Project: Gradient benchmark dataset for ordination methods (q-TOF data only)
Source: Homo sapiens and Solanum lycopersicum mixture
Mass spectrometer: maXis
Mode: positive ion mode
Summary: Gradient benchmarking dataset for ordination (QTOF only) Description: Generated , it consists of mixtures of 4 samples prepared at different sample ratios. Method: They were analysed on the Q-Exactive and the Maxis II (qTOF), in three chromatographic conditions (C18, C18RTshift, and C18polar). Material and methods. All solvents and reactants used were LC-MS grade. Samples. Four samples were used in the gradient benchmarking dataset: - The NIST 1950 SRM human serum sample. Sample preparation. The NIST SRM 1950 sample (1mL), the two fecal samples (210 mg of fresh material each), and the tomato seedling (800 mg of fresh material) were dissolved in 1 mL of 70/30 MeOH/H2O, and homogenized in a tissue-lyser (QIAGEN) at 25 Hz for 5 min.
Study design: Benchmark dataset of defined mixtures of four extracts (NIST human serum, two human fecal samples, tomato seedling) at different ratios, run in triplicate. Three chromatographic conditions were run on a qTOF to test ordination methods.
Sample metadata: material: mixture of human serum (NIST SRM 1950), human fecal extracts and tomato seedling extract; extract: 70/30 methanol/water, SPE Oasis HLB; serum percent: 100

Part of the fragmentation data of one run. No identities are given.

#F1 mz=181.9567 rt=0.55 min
> 40 %: 138.067. 10–40 %: 108.055,110.073,113.035,122.060,123.044,137.083,163.063. ≤ 10 %: 83.062,91.056,97.971,98.058,109.039,124.048,135.068,136.955,148.032,164.066.

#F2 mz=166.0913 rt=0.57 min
> 40 %: 103.055,120.082. 10–40 %: 91.055,104.060,121.084. ≤ 10 %: 93.068,98.003,102.051.

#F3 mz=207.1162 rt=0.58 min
> 40 %: 118.066,143.075,146.061. 10–40 %: 91.056,115.055,117.060,119.069,130.067,132.082,142.068,144.081,147.065,159.093,170.062. ≤ 10 %: 116.063,131.072,145.086,188.074.

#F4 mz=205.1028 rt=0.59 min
> 40 %: 118.066,143.075,146.061. 10–40 %: 91.056,115.055,117.059,130.067,132.082,142.067,144.083,147.064,159.094,170.063. ≤ 10 %: 116.059,133.085,145.084,171.066,188.074.

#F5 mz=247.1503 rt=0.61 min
> 40 %: 118.066,146.062. 10–40 %: 143.074,144.081,147.065,170.060,188.072. ≤ 10 %: 91.060,115.056,117.060,119.070,130.072,142.065,144.052,145.086,155.062,171.065,189.075.

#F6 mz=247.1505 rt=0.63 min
> 40 %: 118.066,144.083,146.062. 10–40 %: 142.068,143.075,170.061,188.071. ≤ 10 %: 91.058,115.055,117.061,119.070,128.054,145.085,147.065,155.063,160.079,171.067,189.073.

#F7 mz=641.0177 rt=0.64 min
> 40 %: 602.022. 10–40 %: 542.010,582.011,602.983. ≤ 10 %: 208.967,209.095,288.923,354.971,518.014,540.005,561.988,603.026,619.965,622.030.

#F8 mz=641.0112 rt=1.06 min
> 40 %: 602.022. 10–40 %: 518.003,582.026,603.031. ≤ 10 %: 254.924,331.966,416.974,455.992,522.006,538.027,540.013,542.007,562.021,583.018,599.964,602.986,619.982,637.969.

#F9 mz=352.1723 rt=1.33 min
> 40 %: 120.082,188.072. 10–40 %: 146.061,189.076. ≤ 10 %: 100.972,103.056,118.064,121.085,130.071,132.081,144.082,147.064,159.090,170.059,205.099,285.173,294.951,349.967.

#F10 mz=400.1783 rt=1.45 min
> 40 %: 221.110. 10–40 %: 115.962,133.972,222.115,373.964. ≤ 10 %: 113.962,117.963,134.975,151.984,247.131,247.939,289.944,298.977,331.956,337.206,339.220,352.203,371.961.

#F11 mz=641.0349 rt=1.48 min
> 40 %: 602.027. 10–40 %: 582.021,603.029. ≤ 10 %: 168.012,246.903,350.017,371.978,414.965,418.980,455.991,457.008,518.005,538.005,540.011,601.854,637.975.

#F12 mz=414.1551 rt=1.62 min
> 40 %: 221.108. 10–40 %: 222.114,247.123,269.078,366.181. ≤ 10 %: 223.120,228.989,247.093,249.001,319.203,331.219,339.220,367.182.

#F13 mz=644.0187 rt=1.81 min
> 40 %: 602.022. 10–40 %: 518.007,540.007,582.016,603.019,644.012. ≤ 10 %: 248.982,274.929,288.930,340.226,519.988,538.019,542.005,562.011,583.018,601.958,617.965,639.991.

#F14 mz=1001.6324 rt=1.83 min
> 40 %: 136.078. 10–40 %: 226.121,244.095. ≤ 10 %: 84.046,88.039,101.071,102.054,120.056,133.064,137.088,138.079,219.137,223.104,227.069,292.129,319.137,939.589,998.868.

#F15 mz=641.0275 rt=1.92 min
> 40 %: 602.024. 10–40 %: 540.009,582.006. ≤ 10 %: 310.989,311.948,331.945,339.221,371.956,453.983,455.986,477.988,501.941,518.013,521.991,562.013,603.010,604.013,637.969.

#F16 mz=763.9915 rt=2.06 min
> 40 %: 129.105,138.056,226.158,274.092,352.164. 10–40 %: 110.070,120.081,136.077,144.065,186.080,197.045,204.089,232.084,256.085,276.174,292.103,664.331,677.963.

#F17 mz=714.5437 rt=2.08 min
> 40 %: 110.072,263.140. 10–40 %: 186.127,219.125,264.140,310.142,350.150,381.207,415.211,492.220. ≤ 10 %: 141.105,169.101,187.114,216.095,322.157,333.164,464.215,655.295.

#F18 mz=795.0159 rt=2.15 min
> 40 %: 110.072,263.139. 10–40 %: 155.085,209.102,264.141,273.134,283.142,310.138,311.137,350.149,443.206,464.218,527.741,528.239,655.285,711.925,729.939,792.348.

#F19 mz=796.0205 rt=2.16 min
> 40 %: 110.073,263.142. 10–40 %: 213.089,235.125,264.143,310.140,311.123,350.141,415.211,421.197,464.220,492.224,540.007,655.281,711.929,729.933,792.344. ≤ 10 %: 577.765.

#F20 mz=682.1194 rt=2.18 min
> 40 %: 110.073,155.083,263.141. 10–40 %: 127.087,209.109,213.092,226.155,254.150,264.144,310.142,367.160,381.210,400.202,421.192,464.215,492.220,629.332,655.281.

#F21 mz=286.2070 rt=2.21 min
> 40 %: 85.028. 10–40 %: 144.105,227.128. ≤ 10 %: 85.074,86.034,97.103,129.083,263.912.

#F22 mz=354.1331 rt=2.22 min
> 40 %: 210.038,221.108,253.081. 10–40 %: 211.042,222.112,254.085,279.096,354.129. ≤ 10 %: 209.030,212.040,219.091,247.124,248.129,255.083,269.086,280.099,281.102,283.796.

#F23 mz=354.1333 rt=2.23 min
> 40 %: 210.039,221.109,253.081. 10–40 %: 211.041,254.087,279.095,354.129. ≤ 10 %: 129.068,183.032,209.029,212.032,222.113,227.067,247.123,248.129,255.080,280.097,281.094.

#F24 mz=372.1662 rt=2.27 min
> 40 %: 148.051,176.083. 10–40 %: 148.089. ≤ 10 %: 133.077,135.045,149.054,177.086,229.926,245.935,247.932,271.932,289.947,311.945,327.954,331.910,331.970,345.968,353.959.

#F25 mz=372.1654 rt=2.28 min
> 40 %: 148.052,176.084. 10–40 %: 148.088. ≤ 10 %: 107.061,133.076,136.994,149.056,149.089,154.046,177.087,239.117,243.940,245.938,247.936,265.944,288.934,290.982,355.957.

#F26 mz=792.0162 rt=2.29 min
> 40 %: 110.073,263.141. 10–40 %: 155.083,264.143,310.139,311.137,464.215,527.740,577.271,792.004. ≤ 10 %: 213.089,350.143,421.181,421.702,443.205,492.224,577.779,655.284.

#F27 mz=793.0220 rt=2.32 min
> 40 %: 110.072,263.140. 10–40 %: 264.143,310.139,311.136,350.148,464.214,527.743,577.276,577.778,655.284. ≤ 10 %: 155.084,209.104,213.088,421.701,443.203,492.223,528.242.

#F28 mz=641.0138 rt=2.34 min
> 40 %: 602.028. 10–40 %: 603.023. ≤ 10 %: 204.968,220.970,329.991,339.221,393.971,455.986,477.970,480.001,518.005,540.004,562.015,582.018,602.971,603.943,617.956,637.961.

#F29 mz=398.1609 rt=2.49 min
> 40 %: 253.081. 10–40 %: 115.960,133.973,210.040,221.109,254.082,279.094,339.219,398.155. ≤ 10 %: 172.096,222.111,247.127,247.936,255.081,280.100,311.945,373.956,393.969.

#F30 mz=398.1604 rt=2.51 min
> 40 %: 253.081. 10–40 %: 210.039,221.109,254.084,279.096. ≤ 10 %: 115.962,133.972,146.082,172.100,211.042,222.112,247.123,248.122,255.082,280.098,295.012,339.221,398.155.

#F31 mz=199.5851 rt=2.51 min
> 40 %: 113.108,139.053,183.029,196.076. 10–40 %: 84.084,102.953,113.038,140.060,154.065,155.060,159.023,169.073,177.055,178.067,179.072,184.000,184.030,194.994.

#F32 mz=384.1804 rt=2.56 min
> 40 %: 253.081. 10–40 %: 158.119,210.039,221.110,254.086,279.095. ≤ 10 %: 90.963,209.022,211.027,222.114,229.919,247.122,248.129,255.082,280.099,313.212,314.209,339.231.

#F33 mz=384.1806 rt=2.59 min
> 40 %: 221.109,253.081. 10–40 %: 210.039,254.083,279.096. ≤ 10 %: 132.102,158.119,211.044,219.090,222.113,247.125,248.125,255.077,280.100,281.093.

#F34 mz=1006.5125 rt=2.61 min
> 40 %: 263.141. 10–40 %: 110.074,127.088,143.120,155.082,264.144,310.142,367.237,395.230,400.201,409.209,418.207,464.217,549.305,563.290,808.878,809.382,809.896.

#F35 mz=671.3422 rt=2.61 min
> 40 %: 110.072,263.141. 10–40 %: 127.086,143.117,155.083,156.087,197.130,213.092,264.139,310.141,312.156,367.164,381.221,421.180,464.218,492.220,602.021,655.269.

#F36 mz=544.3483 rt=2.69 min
> 40 %: 156.078. 10–40 %: 110.073,347.217,526.331,527.340. ≤ 10 %: 111.081,149.137,157.081,329.219,330.210,331.228,335.236,353.241,365.233,480.320,493.992,508.321,526.263.

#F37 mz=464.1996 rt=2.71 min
> 40 %: 203.072,288.161. 10–40 %: 137.062,204.075. ≤ 10 %: 112.076,115.057,143.051,161.061,171.041,172.049,175.080,200.018,203.019,203.042,289.130,289.167,290.158,464.195.

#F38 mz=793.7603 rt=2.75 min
> 40 %: 213.088,284.126,339.203. 10–40 %: 169.098,183.153,185.092,197.129,203.065,211.146,214.092,231.066,298.180,425.132,443.137,514.178,729.929,763.923,764.433.

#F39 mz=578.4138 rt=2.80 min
> 40 %: 161.138,255.214. 10–40 %: 97.031,114.089,124.111,126.130,145.053,147.003,214.170,256.217,339.223,353.204,435.269,447.035,560.395,561.422.

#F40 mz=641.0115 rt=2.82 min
> 40 %: 602.023. 10–40 %: 455.983,540.014,582.016,603.033. ≤ 10 %: 274.937,312.935,339.218,352.946,373.985,517.997,562.018,619.953,622.059,637.986,641.014.

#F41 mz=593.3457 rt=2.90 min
> 40 %: 343.166,344.173. 10–40 %: 345.177,469.257. ≤ 10 %: 164.075,285.014,301.155,319.185,344.121,468.245,470.244,486.148,503.161.

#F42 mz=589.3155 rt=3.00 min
> 40 %: 343.165. 10–40 %: 344.167,558.015. ≤ 10 %: 247.082,347.188,394.215,455.991,466.231,468.240,586.073.

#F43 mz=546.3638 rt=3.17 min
> 40 %: 156.079,492.323,510.332. 10–40 %: 110.072,337.252,493.325,511.338,528.345,529.345. ≤ 10 %: 157.079,211.150,227.145,295.205,319.244,320.243,338.258,355.261,446.318.

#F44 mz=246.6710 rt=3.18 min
> 40 %: 110.072. 10–40 %: 93.046,105.070,131.086,143.088,145.100,156.076,156.095,157.106,158.106,171.117,185.134,199.150,211.148,239.184. ≤ 10 %: 144.097,183.120,240.194.

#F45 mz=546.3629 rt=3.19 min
> 40 %: 156.078. 10–40 %: 110.072,337.253,492.322,493.326,510.332,511.336,528.344. ≤ 10 %: 157.081,213.165,227.145,295.206,319.243,338.257,355.263,446.316,512.340,529.347.

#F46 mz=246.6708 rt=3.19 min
> 40 %: 110.072. 10–40 %: 94.054,105.073,111.078,119.090,128.063,129.072,144.094,145.103,147.116,156.078,157.102,169.104,171.120,185.139,199.154,212.156,239.179.

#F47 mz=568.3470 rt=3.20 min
> 40 %: 178.059,413.267,431.281. 10–40 %: 120.091,193.082,224.951,239.059,432.277,550.323.

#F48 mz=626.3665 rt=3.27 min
> 40 %: 623.033. 10–40 %: 541.006,624.034. ≤ 10 %: 269.938,339.273,353.962,393.973,394.973,414.306,416.977,456.994,476.998,477.995,478.992,540.002,542.011,559.018,622.029.

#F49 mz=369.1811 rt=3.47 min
> 40 %: 197.134,198.138,213.165,253.196. 10–40 %: 105.070,131.087,133.104,145.101,147.119,157.101,159.119,171.118,182.110,183.117,185.136,211.151,214.168,225.168.

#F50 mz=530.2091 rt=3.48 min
> 40 %: 190.955,443.142. 10–40 %: 208.966,213.972,345.173,407.116,425.129,444.144. ≤ 10 %: 136.923,172.941,177.949,192.950,195.958,363.181,364.180,426.135,445.145,461.149.

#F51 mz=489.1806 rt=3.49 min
> 40 %: 190.956,443.140. 10–40 %: 136.926,154.936,172.949,208.966,213.970,345.172,363.186,381.198,425.125,444.144. ≤ 10 %: 191.963,195.968,327.173,346.181,407.051,426.151.

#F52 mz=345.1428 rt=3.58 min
> 40 %: 166.078,201.048. 10–40 %: 165.071,203.045. ≤ 10 %: 105.036,106.042,141.070,163.070,166.115,167.084,173.125,191.933,193.081,201.001,202.050,241.846,321.840.

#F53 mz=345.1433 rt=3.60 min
> 40 %: 166.079,201.048. 10–40 %: 165.071,202.052,203.045. ≤ 10 %: 167.083,193.077,204.050.

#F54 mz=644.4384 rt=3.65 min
> 40 %: 156.080,254.151,626.416,627.419. 10–40 %: 110.072,157.083,213.174,255.159,319.245,492.309,493.316,510.331,528.355,546.357,602.020,608.405,609.415,628.409.

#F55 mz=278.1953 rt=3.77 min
> 40 %: 117.071,191.087,205.103,218.110,233.134. 10–40 %: 91.055,105.071,129.071,155.088,178.080,179.086,192.093,193.101,203.086,204.094,219.114. ≤ 10 %: 141.070,217.103.

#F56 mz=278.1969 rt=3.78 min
> 40 %: 117.071,191.087,205.102,218.110,233.134. 10–40 %: 91.055,105.071,115.056,129.071,155.086,178.079,179.087,192.093,193.100,203.087,204.094,217.102,219.114.

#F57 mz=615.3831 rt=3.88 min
> 40 %: 385.311. 10–40 %: 323.272,349.297,367.297,386.315,403.321. ≤ 10 %: 105.072,149.136,161.136,187.144,201.167,227.182,239.179,241.196,253.199,254.204,283.247,368.320.

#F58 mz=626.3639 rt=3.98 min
> 40 %: 623.028. 10–40 %: 414.299,541.007,624.031. ≤ 10 %: 201.164,339.270,393.971,395.968,414.980,415.305,456.992,476.991,477.991,478.988,540.002,542.008,559.014,622.029.

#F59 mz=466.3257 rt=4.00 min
> 40 %: 199.149,213.166,227.143,319.244,337.253,412.285. 10–40 %: 133.105,145.104,157.102,158.083,159.118,185.134,200.152,209.133,211.149,227.178,338.257,413.286.

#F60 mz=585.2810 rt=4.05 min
> 40 %: 285.124,299.140. 10–40 %: 267.114,286.126,287.139,300.143,301.157,558.013,568.246,569.253. ≤ 10 %: 239.121,241.133,268.118,271.146,282.115,302.163,508.227,550.235.
